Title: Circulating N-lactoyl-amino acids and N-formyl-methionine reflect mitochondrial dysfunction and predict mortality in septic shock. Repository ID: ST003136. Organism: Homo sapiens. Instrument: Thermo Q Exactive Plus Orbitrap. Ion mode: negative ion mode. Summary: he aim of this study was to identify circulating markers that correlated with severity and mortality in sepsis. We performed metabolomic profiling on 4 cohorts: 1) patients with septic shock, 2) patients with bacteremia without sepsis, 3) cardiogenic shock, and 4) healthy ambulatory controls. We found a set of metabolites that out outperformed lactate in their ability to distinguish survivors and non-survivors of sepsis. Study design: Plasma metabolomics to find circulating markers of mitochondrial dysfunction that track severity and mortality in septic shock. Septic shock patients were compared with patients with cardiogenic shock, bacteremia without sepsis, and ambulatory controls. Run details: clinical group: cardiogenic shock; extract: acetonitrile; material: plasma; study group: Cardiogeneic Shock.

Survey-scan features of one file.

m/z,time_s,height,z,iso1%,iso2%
85.030,397,6.0e5,-,-,-
373.010,397,4.8e5,-,-,-
195.051,397,3.6e5,-,-,-
167.021,397,3.4e5,-,-,-
261.073,397,1.5e5,-,-,-
165.041,397,1.5e5,-,-,-
209.030,397,1.4e5,-,-,-
223.969,397,8.1e4,-,-,-
405.028,399,3.6e5,-,-,-
116.035,400,1.8e5,-,-,-
171.078,400,1.5e5,-,-,-
292.101,401,6.5e5,-,-,-
157.098,401,6.0e5,-,-,-
86.025,401,5.3e5,-,-,-
203.068,401,4.2e5,-,-,-
201.088,401,3.4e5,-,-,-
935.195,401,2.8e5,-,-,-
123.545,401,2.7e5,-,-,-
73.023,401,2.6e5,-,-,-
101.048,401,2.6e5,-,-,-
272.064,401,2.6e5,-,-,-
87.032,401,2.0e5,-,-,-
86.023,401,1.8e5,-,-,-
203.104,402,7.4e5,-,-,-
114.056,402,6.3e5,-,-,-
165.010,402,5.5e5,-,-,-
173.093,402,3.1e5,-,-,-
77.298,402,2.7e5,-,-,-
174.041,402,2.3e5,-,-,-
173.057,402,2.2e5,-,-,-
636.085,402,2.1e5,-,-,-
157.062,402,1.9e5,-,-,-
102.020,402,1.9e5,-,-,-
100.041,402,1.7e5,-,-,-
189.088,402,1.4e5,-,-,-
129.067,402,1.1e5,-,-,-
231.062,402,1.1e5,-,-,-
175.072,402,9.5e4,-,-,-
643.104,403,7.3e5,1,27,-
164.510,403,6.7e5,-,-,-
721.068,403,4.7e5,-,-,-
625.114,403,3.5e5,-,-,-
366.986,403,3.3e5,-,-,-
347.004,403,3.0e5,-,-,-
369.060,403,2.6e5,-,-,-
337.021,403,2.1e5,-,-,-
169.977,403,1.9e5,-,-,-
129.056,403,1.2e5,-,-,-
157.123,403,1.2e5,-,-,-
351.050,405,2.6e5,-,-,-
936.198,405,1.2e5,-,-,-
160.025,405,1.1e5,-,-,-
163.942,406,1.9e5,-,-,-
176.002,406,1.8e5,-,-,-
391.009,407,2.6e5,-,-,-
224.971,407,8.3e4,-,-,-
283.265,407,7.1e4,-,-,-
91.030,408,2.0e5,-,-,-
209.030,408,1.5e5,-,-,-
146.025,408,1.0e5,-,-,-
957.177,408,9.6e4,-,-,-
219.015,408,9.5e4,-,-,-
143.021,408,6.6e4,-,-,-
205.035,409,3.4e5,-,-,-
307.079,409,2.8e5,-,-,-
191.009,409,2.0e5,-,-,-
348.999,409,1.1e5,-,-,-
215.010,409,1.0e5,-,-,-
143.071,409,8.0e4,-,-,-
919.229,409,7.2e4,-,-,-
191.007,409,6.7e4,-,-,-
172.998,409,4.3e4,-,-,-
607.133,409,4.2e4,-,-,-
305.063,410,3.1e5,-,-,-
191.013,410,2.8e5,-,-,-
627.139,410,2.4e5,1,27,-
88.988,410,2.4e5,-,-,-
665.088,410,1.1e5,1,34,-
272.072,410,1.0e5,-,-,-
99.009,410,5.8e4,-,-,-
331.079,410,5.5e4,-,-,-
144.045,410,3.7e4,-,-,-
87.009,412,3.7e5,-,-,-
85.030,412,2.7e5,-,-,-
191.108,412,1.6e5,-,-,-
433.015,412,1.4e5,-,-,-
74.025,412,9.5e4,-,-,-
130.087,412,8.0e4,-,-,-
649.121,412,7.6e4,-,-,-
277.051,412,4.8e4,-,-,-
325.017,412,4.6e4,-,-,-
366.996,412,4.6e4,-,-,-
250.987,412,4.5e4,-,-,-
102.056,412,4.4e4,-,-,-
77.016,412,3.8e4,-,-,-
449.153,413,6.7e5,1,19,-
335.048,413,5.5e5,1,14,7
294.994,413,3.1e5,1,6,-
147.030,413,2.7e5,-,-,-
401.069,413,8.8e4,-,-,-
158.989,413,8.5e4,-,-,-
90.019,413,8.2e4,-,-,-
411.033,413,8.1e4,-,-,-
261.073,413,7.5e4,-,-,-
224.073,413,7.2e4,-,-,-
658.068,413,5.2e4,-,-,-
407.089,413,4.2e4,-,-,-
280.043,414,1.1e5,-,-,-
293.998,414,8.0e4,-,-,-
118.942,414,5.9e4,-,-,-
154.999,414,4.8e4,-,-,-
127.015,414,4.8e4,-,-,-
351.022,415,2.4e5,-,-,-
373.003,415,1.8e5,-,-,-
392.132,415,9.2e4,-,-,-
448.990,415,7.2e4,-,-,-
117.016,415,6.7e4,-,-,-
687.071,415,5.8e4,-,-,-
136.040,415,4.8e4,-,-,-
196.976,415,4.1e4,-,-,-
671.103,415,3.6e4,-,-,-
121.030,416,3.1e5,-,-,-
142.020,416,3.0e5,-,-,-
357.029,416,2.8e5,1,12,-
190.935,416,1.3e5,-,-,-
439.033,416,1.1e5,-,-,-
127.001,416,6.9e4,-,-,-
137.996,416,6.5e4,-,-,-
191.034,416,5.7e4,-,-,-
293.135,416,5.7e4,-,-,-
141.011,416,4.7e4,-,-,-
709.055,416,4.1e4,-,-,-
191.003,416,3.7e4,-,-,-
71.014,418,9.8e4,-,-,-
166.015,418,7.6e4,-,-,-
388.977,418,4.5e4,-,-,-
537.010,418,4.4e4,-,-,-
299.156,418,3.8e4,-,-,-
88.041,419,1.3e5,-,-,-
455.007,419,9.7e4,-,-,-
113.025,419,7.7e4,-,-,-
342.000,420,5.4e5,-,-,-
316.045,420,4.3e5,-,-,-
296.038,420,1.5e5,-,-,-
240.001,420,4.9e4,-,-,-
521.035,420,4.3e4,-,-,-
85.005,421,3.7e5,-,-,-
115.004,421,1.7e5,-,-,-
134.018,421,8.8e4,-,-,-
253.032,421,8.4e4,-,-,-
165.019,421,5.3e4,-,-,-
200.945,421,5.1e4,-,-,-
203.068,423,1.4e5,-,-,-
307.152,423,8.5e4,-,-,-
103.004,423,5.8e4,-,-,-
98.949,423,4.2e4,-,-,-
343.003,424,9.3e4,-,-,-
313.172,424,7.7e4,-,-,-
112.040,424,6.6e4,-,-,-
130.051,424,4.0e4,-,-,-
120.012,425,5.4e5,1,3,-
260.999,425,3.6e5,-,-,-
121.030,425,2.7e5,1,11,-
165.041,425,2.1e5,1,7,-
151.985,425,1.2e5,-,-,-
276.973,425,8.5e4,-,-,-
300.991,425,7.6e4,-,-,-
317.046,425,7.4e4,-,-,-
240.016,425,6.1e4,-,-,-
255.060,425,4.7e4,-,-,-
177.041,425,4.3e4,-,-,-
320.062,425,3.9e4,-,-,-
195.051,426,4.4e5,-,-,-
119.976,426,2.1e5,-,-,-
122.976,426,1.5e5,-,-,-
74.007,426,5.9e4,-,-,-
172.958,428,5.1e5,-,-,-
179.056,428,1.4e5,-,-,-
163.025,428,4.4e4,-,-,-
553.090,428,3.7e4,-,-,-
146.046,429,7.6e4,-,-,-
239.007,429,3.6e4,-,-,-
135.030,430,3.5e5,-,-,-
141.012,430,3.8e4,-,-,-
221.060,431,1.8e5,-,-,-
114.980,431,1.0e5,-,-,-
171.103,431,6.1e4,-,-,-
220.887,431,5.0e4,-,-,-
158.970,431,4.7e4,-,-,-
202.120,433,4.8e4,-,-,-
155.046,437,2.3e5,-,-,-
91.030,437,1.8e5,-,-,-
154.062,439,6.2e5,-,-,-
196.984,441,7.0e4,-,-,-
144.976,441,3.7e4,-,-,-
426.961,442,4.3e4,-,-,-
100.986,443,2.3e5,-,-,-
82.954,446,5.2e4,-,-,-
204.971,447,1.2e5,-,-,-
274.141,447,4.1e4,-,-,-
